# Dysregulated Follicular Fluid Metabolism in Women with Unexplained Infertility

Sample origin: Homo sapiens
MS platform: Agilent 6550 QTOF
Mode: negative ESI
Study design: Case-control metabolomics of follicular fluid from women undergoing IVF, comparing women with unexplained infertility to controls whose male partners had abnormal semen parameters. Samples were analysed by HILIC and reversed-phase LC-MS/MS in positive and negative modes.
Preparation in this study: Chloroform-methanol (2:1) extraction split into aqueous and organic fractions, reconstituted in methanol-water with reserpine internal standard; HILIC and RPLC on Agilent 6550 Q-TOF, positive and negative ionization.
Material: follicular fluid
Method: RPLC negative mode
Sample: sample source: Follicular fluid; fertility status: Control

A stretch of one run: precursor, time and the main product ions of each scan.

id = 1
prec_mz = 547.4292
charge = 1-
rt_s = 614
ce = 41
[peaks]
271.223:0.475,
277.213:0.405,
279.228:0.552,
297.239:0.502,
375.320:0.387,
403.350:0.395,
405.367:0.366,
469.437:0.441,
485.427:0.416,
486.438:0.327,
487.446:0.608,
505.449:0.331,
513.421:0.585,
515.441:0.488,
529.418:0.676,
531.434:1.000,
532.438:0.388,
547.429:0.590

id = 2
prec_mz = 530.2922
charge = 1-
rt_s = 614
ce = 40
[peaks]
224.065:0.116,
255.228:1.000,
256.232:0.193

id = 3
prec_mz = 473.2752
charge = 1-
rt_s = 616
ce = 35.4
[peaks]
205.156:0.116,
206.158:0.012,
207.152:0.006,
267.109:0.013,
268.790:0.007,
279.228:0.009,
319.224:0.006,
375.319:0.009,
381.313:0.007,
413.374:0.006,
429.370:0.009,
432.390:0.007,
455.348:0.007,
457.209:0.006,
457.245:0.030,
457.364:0.019,
458.246:0.017,
473.277:1.000

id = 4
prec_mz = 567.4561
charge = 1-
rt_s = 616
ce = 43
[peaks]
127.109:0.162,
171.100:0.326,
201.112:0.277,
224.064:0.153,
225.217:0.277,
251.197:0.607,
253.211:0.234,
269.207:0.183,
271.222:0.540,
283.259:1.000,
297.241:0.742,
313.228:0.223,
315.250:0.555,
531.426:0.200,
533.449:0.305,
551.460:0.413,
552.456:0.248,
567.453:0.316

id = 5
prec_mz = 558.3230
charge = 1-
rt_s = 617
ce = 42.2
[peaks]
152.991:0.042,
168.039:0.055,
224.063:0.102,
281.242:0.095,
283.259:1.000,
284.262:0.197

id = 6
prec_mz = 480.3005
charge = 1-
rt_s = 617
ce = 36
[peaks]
152.992:0.144,
224.065:0.160,
242.076:0.051,
255.228:1.000,
256.231:0.197

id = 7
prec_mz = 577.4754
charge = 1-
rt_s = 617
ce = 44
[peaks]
152.990:0.256,
171.101:0.860,
181.121:0.277,
303.227:0.317,
305.244:0.370,
374.347:0.279,
401.340:0.310,
405.362:0.328,
419.384:0.273,
497.464:0.755,
515.469:0.258,
541.454:0.868,
542.452:0.410,
543.460:0.351,
559.461:0.908,
560.472:0.460,
561.474:0.292,
577.471:1.000

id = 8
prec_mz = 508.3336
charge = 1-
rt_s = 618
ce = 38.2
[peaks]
122.978:0.066,
152.991:0.121,
168.038:0.065,
169.149:0.044,
224.065:0.149,
225.215:0.044,
256.230:0.053,
271.223:0.142,
281.236:0.047,
282.244:0.045,
283.215:0.066,
283.258:1.000,
284.262:0.295,
297.238:0.040,
315.251:0.059,
447.376:0.049,
493.398:0.046

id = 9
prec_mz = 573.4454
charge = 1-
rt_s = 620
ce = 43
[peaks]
113.095:0.361,
157.084:0.580,
171.098:0.573,
181.120:0.763,
195.136:0.450,
223.130:0.573,
277.211:0.391,
279.231:0.679,
295.223:0.620,
297.235:0.372,
403.350:0.439,
513.459:0.405,
539.439:0.514,
555.436:0.845,
556.439:0.394,
557.451:1.000,
558.451:0.424,
573.444:0.599

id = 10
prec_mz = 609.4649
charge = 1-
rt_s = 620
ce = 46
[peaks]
111.078:0.249,
125.097:0.226,
139.109:0.238,
143.103:0.181,
171.098:0.388,
279.229:0.403,
280.226:0.172,
293.208:0.333,
295.222:0.210,
297.239:1.000,
311.215:0.187,
313.233:0.200,
315.246:0.458,
342.956:0.350,
573.441:0.199,
575.459:0.269,
595.483:0.149,
609.459:0.187

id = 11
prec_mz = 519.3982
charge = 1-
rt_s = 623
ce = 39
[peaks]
113.095:0.203,
143.068:0.181,
197.188:0.101,
225.216:0.288,
241.174:0.163,
251.233:0.582,
252.235:0.291,
267.191:0.461,
271.223:0.361,
272.226:0.121,
279.228:0.120,
297.239:1.000,
298.241:0.275,
403.316:0.108,
459.418:0.148,
477.425:0.233,
503.403:0.298,
505.414:0.132

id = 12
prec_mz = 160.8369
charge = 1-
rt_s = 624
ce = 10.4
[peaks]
118.032:0.134,
159.040:0.060,
160.837:1.000

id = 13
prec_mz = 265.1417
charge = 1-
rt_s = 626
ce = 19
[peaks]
131.865:0.021,
230.992:0.010,
265.144:1.000

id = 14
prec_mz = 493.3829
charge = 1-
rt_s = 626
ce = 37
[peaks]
113.095:0.063,
169.153:0.071,
170.160:0.060,
179.144:0.047,
197.150:0.145,
197.186:0.116,
215.160:0.176,
225.217:0.956,
226.219:0.078,
239.157:0.107,
241.177:0.055,
267.192:0.047,
271.222:1.000,
272.227:0.152,
279.225:0.092,
297.237:0.172,
433.397:0.062,
478.387:0.081

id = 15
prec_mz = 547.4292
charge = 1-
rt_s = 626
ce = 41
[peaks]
113.094:0.487,
125.091:0.329,
171.100:0.334,
225.217:0.435,
226.219:0.294,
253.212:0.385,
271.222:1.000,
279.226:0.410,
295.222:0.710,
297.237:0.405,
375.356:0.547,
431.349:0.277,
433.362:0.470,
487.443:0.466,
513.427:0.381,
531.435:0.791,
532.439:0.281,
533.447:0.507

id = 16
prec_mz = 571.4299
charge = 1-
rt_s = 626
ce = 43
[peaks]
113.094:0.262,
125.094:0.355,
157.084:0.362,
171.100:0.468,
183.099:0.290,
223.128:0.316,
277.213:0.473,
279.229:0.669,
293.206:0.554,
295.223:1.000,
296.225:0.239,
297.238:0.320,
403.350:0.248,
511.445:0.333,
539.436:0.237,
555.433:0.699,
556.436:0.418,
557.448:0.755

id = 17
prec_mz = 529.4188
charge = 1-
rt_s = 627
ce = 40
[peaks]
168.039:0.046,
224.066:0.099,
255.228:1.000,
256.230:0.131,
467.415:0.097,
468.421:0.061,
469.435:0.041,
511.409:0.094,
512.411:0.044,
513.421:0.061,
529.420:0.075

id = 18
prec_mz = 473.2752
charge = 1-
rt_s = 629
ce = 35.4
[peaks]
135.003:0.009,
143.865:0.008,
205.110:0.006,
205.155:0.106,
206.159:0.016,
206.229:0.007,
245.030:0.008,
267.112:0.010,
305.240:0.014,
415.190:0.007,
415.387:0.007,
431.377:0.018,
457.245:0.058,
457.356:0.007,
458.243:0.020,
458.375:0.006,
459.244:0.006,
473.275:1.000

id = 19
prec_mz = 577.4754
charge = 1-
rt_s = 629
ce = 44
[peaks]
113.021:0.244,
157.084:0.244,
171.099:0.737,
279.226:0.342,
281.243:0.313,
297.236:0.322,
401.339:0.191,
405.369:0.209,
419.382:0.226,
497.464:0.199,
499.477:0.250,
515.475:0.397,
541.457:0.265,
543.466:0.263,
559.465:1.000,
560.471:0.609,
561.477:0.612,
577.473:0.631

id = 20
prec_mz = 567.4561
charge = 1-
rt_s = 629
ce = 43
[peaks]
127.109:0.138,
171.097:0.121,
201.107:0.346,
225.218:0.867,
226.221:0.171,
253.213:0.320,
254.214:0.105,
255.226:0.112,
271.222:0.955,
272.224:0.183,
279.225:0.128,
283.259:0.360,
297.239:0.304,
313.233:0.251,
315.248:1.000,
316.251:0.146,
551.459:0.167,
567.450:0.148

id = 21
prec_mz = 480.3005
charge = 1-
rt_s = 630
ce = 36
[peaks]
152.992:0.074,
168.039:0.066,
255.228:1.000,
256.232:0.161,
418.407:0.052,
419.419:0.095,
462.393:0.096,
463.405:0.210,
464.411:0.043

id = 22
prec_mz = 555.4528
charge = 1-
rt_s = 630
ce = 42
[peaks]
152.991:0.146,
224.064:0.313,
267.190:0.260,
271.222:0.142,
279.227:0.714,
280.232:0.289,
281.243:1.000,
282.247:0.195,
283.258:0.814,
463.407:0.797,
464.410:0.412,
481.416:0.430,
482.419:0.144,
495.450:0.162,
496.451:0.140,
537.421:0.218,
539.438:0.381,
540.441:0.164

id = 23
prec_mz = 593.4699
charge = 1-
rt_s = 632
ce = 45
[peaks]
141.125:0.191,
155.104:0.131,
201.108:0.137,
251.232:0.189,
279.228:0.714,
281.242:0.209,
295.222:0.205,
297.239:0.817,
298.243:0.123,
313.234:0.211,
315.249:1.000,
316.253:0.169,
559.467:0.170,
575.462:0.203,
576.465:0.134,
577.478:0.442,
578.477:0.170,
593.472:0.160

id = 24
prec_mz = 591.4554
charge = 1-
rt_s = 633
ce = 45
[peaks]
125.094:0.128,
171.099:0.338,
201.107:0.242,
251.233:0.248,
277.212:0.234,
279.228:0.917,
281.244:0.218,
295.221:0.419,
297.239:1.000,
298.241:0.115,
313.232:0.347,
315.248:0.896,
557.448:0.259,
558.452:0.131,
559.462:0.159,
575.459:0.536,
576.461:0.232,
577.474:0.322

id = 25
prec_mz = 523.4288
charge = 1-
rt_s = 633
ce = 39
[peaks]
197.187:0.375,
225.217:0.501,
226.183:0.078,
226.218:0.144,
243.191:0.147,
251.194:0.117,
253.211:0.232,
269.208:0.204,
270.209:0.090,
271.222:1.000,
272.226:0.242,
278.008:0.078,
461.427:0.161,
479.444:0.193,
480.445:0.108,
505.419:0.282,
506.420:0.125,
523.427:0.159

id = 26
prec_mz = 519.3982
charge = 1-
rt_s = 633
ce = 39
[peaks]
113.094:0.203,
225.217:0.857,
239.161:0.262,
243.188:0.139,
251.195:0.222,
251.234:0.589,
253.212:0.315,
267.191:1.000,
268.193:0.312,
269.208:0.151,
271.223:0.692,
279.225:0.185,
295.223:0.224,
297.238:1.000,
298.240:0.290,
459.409:0.162,
479.442:0.173,
503.404:0.194

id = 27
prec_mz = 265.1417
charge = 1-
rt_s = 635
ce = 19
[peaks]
123.979:0.015,
138.991:0.039,
178.989:0.016,
228.974:0.021,
248.992:0.025,
265.143:1.000

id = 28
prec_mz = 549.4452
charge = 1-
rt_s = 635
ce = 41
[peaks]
125.094:0.302,
225.218:0.767,
253.211:0.379,
255.226:0.228,
269.208:0.193,
271.224:0.976,
272.225:0.219,
277.208:0.193,
279.226:0.305,
295.221:0.676,
297.239:0.473,
489.461:0.278,
490.463:0.235,
505.453:0.224,
507.468:1.000,
508.474:0.404,
533.449:0.712,
534.455:0.278

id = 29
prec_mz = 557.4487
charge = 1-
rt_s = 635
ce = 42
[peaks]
127.104:0.117,
152.991:0.100,
221.146:0.101,
224.066:0.110,
230.982:0.101,
267.190:0.126,
279.226:0.123,
281.247:0.176,
283.258:0.688,
363.245:0.103,
495.449:0.493,
496.451:0.147,
497.463:0.283,
498.469:0.190,
539.439:1.000,
540.442:0.451,
541.451:0.437,
557.453:0.141

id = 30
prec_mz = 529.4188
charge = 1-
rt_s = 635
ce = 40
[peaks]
224.063:0.140,
253.214:0.059,
255.227:1.000,
256.231:0.109,
267.994:0.041,
305.244:0.053,
369.307:0.043,
467.417:0.296,
468.423:0.153,
469.433:0.241,
470.438:0.066,
471.445:0.070,
487.441:0.057,
511.409:0.328,
512.412:0.143,
513.424:0.284,
514.427:0.133,
529.421:0.221

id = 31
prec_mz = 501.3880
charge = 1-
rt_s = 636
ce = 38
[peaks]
168.041:0.087,
181.120:0.172,
224.065:0.140,
279.228:1.000,
279.264:0.098,
439.386:0.144,
441.403:0.355,
442.409:0.164,
443.424:0.192,
458.403:0.084,
459.409:0.297,
460.417:0.091,
461.433:0.180,
483.379:0.198,
485.394:0.975,
486.395:0.420,
487.403:0.448,
501.386:0.125

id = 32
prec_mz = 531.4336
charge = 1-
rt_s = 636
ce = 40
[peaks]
127.074:0.096,
141.088:0.115,
195.136:0.072,
199.130:0.059,
251.197:0.080,
255.228:0.654,
256.232:0.297,
469.433:0.532,
470.433:0.205,
471.453:0.268,
472.452:0.068,
487.452:0.073,
513.423:1.000,
514.345:0.057,
514.428:0.308,
515.436:0.267,
516.444:0.168,
531.434:0.301

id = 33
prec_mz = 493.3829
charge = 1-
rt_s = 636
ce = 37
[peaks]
138.998:0.078,
157.083:0.081,
169.155:0.246,
197.151:0.124,
215.159:0.335,
225.181:0.102,
225.218:0.999,
226.222:0.123,
239.156:0.249,
271.222:1.000,
272.226:0.159,
277.208:0.085,
279.227:0.147,
297.236:0.165,
434.399:0.103,
475.410:0.100,
477.389:0.179,
477.933:0.081

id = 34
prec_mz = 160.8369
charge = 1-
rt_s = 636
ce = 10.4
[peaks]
114.990:0.112,
118.027:0.229,
142.988:0.234,
160.838:1.000

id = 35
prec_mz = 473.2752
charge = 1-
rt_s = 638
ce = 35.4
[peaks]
113.053:0.014,
139.100:0.014,
155.104:0.009,
157.118:0.010,
196.032:0.009,
205.155:0.145,
216.986:0.009,
256.972:0.010,
266.987:0.015,
267.110:0.022,
279.225:0.017,
288.916:0.008,
288.987:0.017,
370.979:0.008,
457.247:0.035,
457.362:0.025,
458.253:0.019,
473.276:1.000

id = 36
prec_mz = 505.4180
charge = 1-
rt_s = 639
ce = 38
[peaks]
132.989:0.108,
152.959:0.090,
165.049:0.087,
279.224:0.099,
280.230:0.151,
281.242:0.416,
283.258:0.565,
289.172:0.087,
443.416:0.654,
444.422:0.311,
445.436:0.353,
447.445:0.131,
461.421:0.198,
487.409:1.000,
488.360:0.092,
488.409:0.256,
489.421:0.200,
505.418:0.518

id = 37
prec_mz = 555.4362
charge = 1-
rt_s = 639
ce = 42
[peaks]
127.073:0.081,
221.149:0.216,
277.208:0.105,
279.226:0.366,
280.230:0.104,
281.242:0.319,
283.259:0.277,
493.435:0.170,
494.436:0.079,
495.449:0.687,
496.453:0.353,
497.465:0.199,
513.458:0.101,
537.425:0.161,
538.428:0.099,
539.438:1.000,
540.443:0.460,
541.454:0.244

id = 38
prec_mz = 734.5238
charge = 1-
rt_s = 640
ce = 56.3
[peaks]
168.039:1.000,
169.041:0.044

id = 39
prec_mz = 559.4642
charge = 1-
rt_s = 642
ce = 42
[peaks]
113.057:0.078,
127.073:0.127,
141.084:0.110,
181.116:0.104,
195.134:0.134,
283.258:0.111,
284.258:0.095,
374.982:0.102,
497.462:0.362,
498.465:0.341,
499.477:0.230,
516.475:0.169,
541.398:0.078,
541.452:1.000,
542.458:0.614,
543.463:0.168,
544.474:0.086,
559.459:0.296

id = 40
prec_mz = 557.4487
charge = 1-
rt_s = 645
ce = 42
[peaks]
169.120:0.104,
209.150:0.093,
221.150:0.198,
279.224:0.182,
283.258:0.448,
284.266:0.099,
495.449:0.716,
496.452:0.451,
497.458:0.487,
498.471:0.160,
499.480:0.115,
514.459:0.142,
539.438:1.000,
540.436:0.303,
541.454:0.796,
542.459:0.439,
543.458:0.104,
557.449:0.492

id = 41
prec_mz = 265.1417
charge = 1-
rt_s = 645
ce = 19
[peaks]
216.988:0.015,
220.896:0.010,
228.980:0.020,
238.982:0.017,
246.989:0.031,
265.141:1.000

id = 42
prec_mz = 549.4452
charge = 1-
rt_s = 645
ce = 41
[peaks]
125.094:0.108,
225.217:0.829,
251.231:0.149,
253.212:0.233,
271.223:1.000,
272.225:0.254,
279.226:0.245,
295.221:0.534,
297.237:0.382,
298.240:0.146,
489.461:0.172,
490.462:0.098,
505.456:0.127,
507.469:0.616,
508.476:0.272,
515.433:0.114,
533.450:0.488,
534.452:0.298

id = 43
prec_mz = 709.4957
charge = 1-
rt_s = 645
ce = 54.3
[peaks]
168.039:1.000,
659.504:0.047

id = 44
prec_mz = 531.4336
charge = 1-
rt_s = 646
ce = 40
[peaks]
195.132:0.082,
224.064:0.075,
255.197:0.123,
255.228:1.000,
256.231:0.389,
469.433:0.217,
470.435:0.149,
471.448:0.226,
472.434:0.060,
472.452:0.068,
487.440:0.092,
489.454:0.057,
513.378:0.056,
513.420:0.353,
514.426:0.140,
515.437:0.267,
516.438:0.110,
517.450:0.081

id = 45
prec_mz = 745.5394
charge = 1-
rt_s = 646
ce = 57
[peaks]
168.039:1.000

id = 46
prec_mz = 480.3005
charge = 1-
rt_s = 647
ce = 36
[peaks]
152.990:0.061,
168.038:0.047,
224.061:0.063,
255.227:1.000,
256.231:0.265,
283.255:0.044,
463.409:0.046

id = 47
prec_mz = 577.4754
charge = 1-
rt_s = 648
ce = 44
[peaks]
113.019:0.248,
125.094:0.367,
141.126:0.357,
251.230:0.763,
279.225:0.722,
281.240:0.268,
295.223:0.252,
297.235:1.000,
298.239:0.496,
515.475:0.322,
517.475:0.312,
517.499:0.248,
533.483:0.532,
534.486:0.259,
559.460:0.618,
561.478:0.618,
562.480:0.269,
577.478:0.440

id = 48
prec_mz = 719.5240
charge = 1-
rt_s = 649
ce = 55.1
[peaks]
168.039:1.000,
303.228:0.044,
659.503:0.060

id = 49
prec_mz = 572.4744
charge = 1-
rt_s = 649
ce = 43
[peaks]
125.090:0.165,
127.996:0.181,
141.125:0.186,
171.099:0.272,
249.219:0.327,
251.233:0.386,
277.213:0.278,
279.224:0.591,
281.242:0.260,
295.222:1.000,
297.234:0.764,
359.298:0.220,
403.353:0.175,
513.459:0.331,
519.462:0.197,
539.437:0.174,
555.432:0.235,
557.450:0.533

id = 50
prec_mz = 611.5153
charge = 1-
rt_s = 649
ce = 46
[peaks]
125.093:0.052,
224.065:0.076,
245.216:0.046,
261.218:0.049,
268.939:0.056,
279.223:0.050,
295.222:0.075,
297.239:0.088,
339.320:0.046,
364.971:0.049,
493.476:0.052,
519.417:0.117,
519.468:1.000,
520.472:0.419,
537.479:0.550,
538.484:0.316,
539.486:0.059,
558.449:0.079

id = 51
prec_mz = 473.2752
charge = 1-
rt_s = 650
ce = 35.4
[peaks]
124.005:0.027,
128.955:0.024,
140.009:0.031,
166.173:0.027,
205.117:0.035,
205.154:0.201,
206.156:0.029,
243.003:0.020,
335.126:0.017,
352.994:0.022,
353.054:0.034,
410.979:0.024,
428.963:0.020,
457.247:0.129,
458.250:0.020,
459.220:0.018,
459.253:0.041,
473.274:1.000

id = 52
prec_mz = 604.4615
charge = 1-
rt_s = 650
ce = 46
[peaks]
113.021:0.671,
150.992:0.790,
163.072:0.907,
165.050:1.000,
175.020:0.950,
227.770:0.708,
313.017:0.652,
315.248:0.642,
329.243:0.873,
352.977:1.000,
381.982:0.640,
430.374:0.725,
434.275:0.683,
495.976:0.746,
533.407:0.763,
589.481:0.702,
589.506:0.671,
589.551:0.630

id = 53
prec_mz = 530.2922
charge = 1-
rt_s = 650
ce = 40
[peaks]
152.993:0.042,
224.064:0.105,
255.227:1.000,
256.229:0.209,
469.431:0.054,
471.449:0.060,
513.422:0.067,
515.434:0.095

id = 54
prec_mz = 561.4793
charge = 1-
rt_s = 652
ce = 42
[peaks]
152.987:0.059,
168.034:0.079,
195.135:0.081,
232.869:0.073,
279.164:0.084,
279.224:0.361,
280.229:0.099,
456.988:0.059,
499.479:0.648,
500.484:0.403,
501.464:0.091,
501.498:0.113,
502.501:0.059,
543.374:0.061,
543.467:1.000,
544.471:0.393,
545.479:0.139,
561.482:0.299

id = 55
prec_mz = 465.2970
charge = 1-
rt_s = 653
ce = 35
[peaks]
199.096:0.036,
204.109:0.035,
209.017:0.023,
211.031:0.021,
212.998:0.028,
241.200:0.030,
249.187:0.032,
279.223:0.037,
308.968:0.026,
323.167:0.026,
337.168:0.030,
377.983:0.033,
384.003:0.042,
397.202:0.024,
421.356:0.022,
431.268:0.021,
449.360:0.035,
465.297:1.000

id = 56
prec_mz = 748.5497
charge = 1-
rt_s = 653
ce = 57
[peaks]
168.039:1.000,
169.041:0.113,
303.223:0.063

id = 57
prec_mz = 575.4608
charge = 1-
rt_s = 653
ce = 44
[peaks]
251.233:0.432,
252.235:0.158,
279.228:0.500,
281.242:0.264,
295.219:0.718,
297.238:1.000,
298.240:0.230,
299.253:0.161,
513.453:0.167,
515.476:0.205,
517.486:0.173,
531.474:0.239,
533.488:0.224,
534.488:0.146,
557.443:0.167,
559.467:0.349,
560.464:0.226,
575.457:0.153

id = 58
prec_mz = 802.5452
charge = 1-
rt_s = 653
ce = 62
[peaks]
102.953:0.102,
168.039:0.127,
224.064:0.057,
255.226:0.487,
256.231:0.068,
265.146:0.054,
279.227:1.000,
280.230:0.271,
281.237:0.060

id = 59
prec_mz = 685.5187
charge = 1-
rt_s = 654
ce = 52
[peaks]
168.039:1.000

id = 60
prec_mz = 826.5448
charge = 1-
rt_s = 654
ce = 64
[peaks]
152.992:0.049,
168.038:0.150,
224.063:0.104,
255.226:0.314,
256.226:0.057,
265.141:0.066,
279.226:1.000,
280.230:0.180,
281.240:0.110,
303.224:0.189,
304.230:0.065,
305.241:0.069
